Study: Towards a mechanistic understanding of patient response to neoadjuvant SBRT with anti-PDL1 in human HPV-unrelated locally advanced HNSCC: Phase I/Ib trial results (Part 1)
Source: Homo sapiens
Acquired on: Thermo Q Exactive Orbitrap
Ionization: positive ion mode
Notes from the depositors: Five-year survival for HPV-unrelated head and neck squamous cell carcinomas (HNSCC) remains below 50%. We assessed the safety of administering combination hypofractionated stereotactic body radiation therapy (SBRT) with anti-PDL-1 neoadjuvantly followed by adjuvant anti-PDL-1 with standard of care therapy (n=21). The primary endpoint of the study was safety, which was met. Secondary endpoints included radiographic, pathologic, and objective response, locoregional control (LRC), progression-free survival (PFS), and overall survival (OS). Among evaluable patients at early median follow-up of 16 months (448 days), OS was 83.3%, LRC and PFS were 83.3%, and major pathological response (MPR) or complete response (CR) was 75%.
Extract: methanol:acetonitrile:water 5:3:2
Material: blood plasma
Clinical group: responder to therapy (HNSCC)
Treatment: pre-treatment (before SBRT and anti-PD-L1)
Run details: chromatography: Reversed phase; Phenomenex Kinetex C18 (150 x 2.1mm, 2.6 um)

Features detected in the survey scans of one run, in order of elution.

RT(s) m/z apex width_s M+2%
206 114.043 3.7e4 5 -
206 159.113 2.5e4 17 -
206 152.101 2.5e4 4 -
206 146.117 2.5e4 2 -
206 116.054 2.0e4 2 -
206 114.067 2.8e5 50 -
206 114.075 2.8e5 38 -
206 100.059 2.4e5 26 -
206 140.045 2.3e5 25 -
206 129.066 2.2e5 30 -
206 70.066 2.1e5 25 -
206 74.048 2.1e5 26 -
206 136.051 1.6e5 33 -
206 113.108 1.5e5 8 -
206 102.055 1.5e5 23 -
206 131.082 1.5e5 59 -
206 92.035 1.5e5 8 -
206 115.087 1.4e5 8 -
206 73.040 1.3e5 13 -
206 84.032 1.1e5 14 -
206 156.040 1.0e5 8 -
206 117.030 1.0e5 5 -
206 128.082 9.9e4 30 -
206 783.571 9.4e4 4 -
206 155.129 9.4e4 15 -
206 88.040 8.8e4 9 -
206 178.109 8.7e4 29 -
206 133.061 8.6e4 8 -
206 152.118 8.2e4 25 -
206 96.064 8.1e4 26 -
206 172.071 8.1e4 34 -
206 142.097 7.8e4 22 -
206 103.051 7.0e4 17 -
206 110.035 6.7e4 9 -
206 155.093 6.4e4 35 -
206 97.053 6.1e4 5 -
206 117.022 5.9e4 8 -
206 99.019 5.7e4 5 -
206 83.487 4.8e4 6 -
206 82.638 4.7e4 6 -
206 416.364 4.5e4 4 -
206 310.310 4.4e4 2 -
206 184.071 4.3e4 18 -
206 70.041 3.7e4 8 -
206 144.102 3.4e4 11 -
206 104.071 3.4e4 24 -
206 734.567 3.4e4 5 -
206 89.507 3.3e4 15 -
206 86.072 3.3e4 33 -
206 97.072 2.8e4 5 -
206 127.070 2.7e4 6 -
206 137.107 2.6e4 7 -
206 166.134 2.5e4 23 -
206 109.023 2.4e4 4 -
206 130.098 2.3e4 22 -
206 86.074 2.2e4 10 -
206 160.080 1.9e4 15 -
206 119.019 1.9e4 1 -
206 128.118 2.8e5 10 -
206 153.113 2.2e5 15 -
206 99.092 2.1e5 30 -
206 165.113 1.6e5 28 -
206 140.118 1.0e5 27 -
206 125.107 9.8e4 29 -
206 114.103 6.7e4 8 -
206 194.140 4.6e4 2 -
206 239.118 4.5e4 9 -
206 103.087 3.8e4 26 -
206 86.084 3.3e4 18 -
206 142.134 3.1e4 12 -
207 102.092 1.2e5 27 -
207 192.124 5.8e4 22 -
207 781.553 3.2e4 3 -
207 254.247 2.5e4 14 -
207 788.607 2.4e4 2 -
207 211.119 2.0e4 4 -
207 185.941 6.3e4 11 -
207 167.056 4.6e4 20 -
207 154.061 1.6e5 25 -
207 143.930 1.1e5 37 -
207 165.090 9.5e4 22 -
207 125.054 9.3e4 32 -
207 198.087 8.4e4 20 -
207 145.061 8.3e4 11 -
207 73.053 7.9e4 26 -
207 126.030 7.4e4 11 -
207 158.092 7.1e4 11 -
207 170.056 6.6e4 11 -
207 224.062 6.5e4 23 -
207 207.088 6.3e4 8 -
207 183.088 6.2e4 25 -
207 130.061 6.0e4 21 -
207 116.058 5.6e4 9 -
207 178.072 4.6e4 19 -
207 122.084 4.4e4 20 -
207 149.045 4.4e4 26 -
207 202.072 4.1e4 25 -
207 155.069 4.0e4 19 -
207 116.046 4.0e4 15 -
207 109.059 4.0e4 13 -
207 122.035 3.8e4 14 -
207 86.037 3.7e4 2 -
207 209.103 3.6e4 24 -
207 164.069 3.5e4 14 -
207 70.030 3.4e4 31 -
207 178.097 3.3e4 27 -
207 156.065 3.3e4 11 -
207 256.263 3.3e4 17 -
207 166.080 3.2e4 19 -
207 152.071 3.2e4 36 -
207 94.041 3.0e4 33 -
207 178.080 3.0e4 28 -
207 217.104 2.7e4 3 -
207 151.069 2.7e4 8 -
207 109.102 2.6e4 6 -
207 259.130 2.5e4 6 -
207 81.054 2.4e4 3 -
207 178.117 2.4e4 6 -
207 213.088 2.4e4 7 -
207 121.040 2.4e4 15 -
207 89.035 2.0e4 3 -
207 669.173 1.8e4 6 -
208 186.087 3.8e4 8 -
208 244.119 1.7e4 3 -
208 127.074 3.2e4 10 -
208 88.096 2.5e4 5 -
208 175.085 1.6e4 4 -
208 98.080 6.8e4 20 -
208 85.048 2.7e4 24 -
208 123.069 2.5e4 4 -
209 143.045 3.2e4 30 -
209 178.991 3.9e4 4 -
209 86.037 3.0e4 4 -
209 129.055 1.9e4 3 -
210 181.145 3.2e4 30 -
211 114.068 3.5e4 36 -
211 145.049 2.2e4 3 -
211 299.079 2.1e4 3 -
211 194.104 1.9e4 9 -
211 150.066 2.8e5 34 -
211 151.098 2.7e5 29 -
211 136.062 2.6e5 47 -
211 147.066 2.6e5 26 -
211 159.076 2.4e5 49 -
211 127.087 2.4e5 33 -
211 142.061 2.3e5 31 -
211 123.067 2.3e5 25 -
211 156.077 2.1e5 35 -
211 177.113 2.0e5 26 -
211 193.108 1.9e5 26 -
211 86.061 1.9e5 32 -
211 141.066 1.9e5 36 -
211 125.082 1.8e5 33 -
211 191.093 1.8e5 30 -
211 188.093 1.7e5 26 -
211 164.082 1.6e5 25 -
211 206.104 1.6e5 25 -
211 195.088 1.6e5 34 -
211 123.079 1.6e5 35 -
211 174.090 1.6e5 34 -
211 150.090 1.5e5 17 -
211 220.119 1.5e5 17 -
211 297.082 1.3e5 35 -
211 159.066 1.3e5 27 -
211 180.077 1.3e5 29 -
211 181.072 1.3e5 30 -
211 204.088 1.3e5 25 -
211 173.082 1.2e5 23 -
211 93.045 1.2e5 30 -
211 109.040 1.1e5 32 -
211 190.071 1.1e5 34 -
211 181.108 1.0e5 23 -
211 268.104 9.9e4 87 -
211 133.051 9.8e4 26 -
211 193.072 9.6e4 19 -
211 98.061 9.6e4 14 -
211 190.109 9.1e4 26 -
211 182.092 9.1e4 21 -
211 146.071 9.0e4 30 -
211 593.157 8.0e4 22 -
211 187.098 7.9e4 21 -
211 106.040 7.8e4 26 -
211 126.055 7.7e4 92 -
211 355.069 7.6e4 32 -
211 162.102 7.3e4 21 -
211 139.098 6.2e4 29 -
211 111.067 6.1e4 2 -
211 207.124 6.0e4 9 -
211 109.064 6.0e4 26 -
211 227.104 5.9e4 13 -
211 170.092 5.8e4 34 -
211 147.079 5.8e4 10 -
211 144.065 5.4e4 9 -
211 141.053 5.4e4 33 -
211 230.103 5.3e4 4 -
211 130.086 5.2e4 41 -
211 192.088 5.1e4 14 -
211 225.060 4.9e4 33 -
211 142.086 4.9e4 37 -
211 142.110 4.8e4 8 -
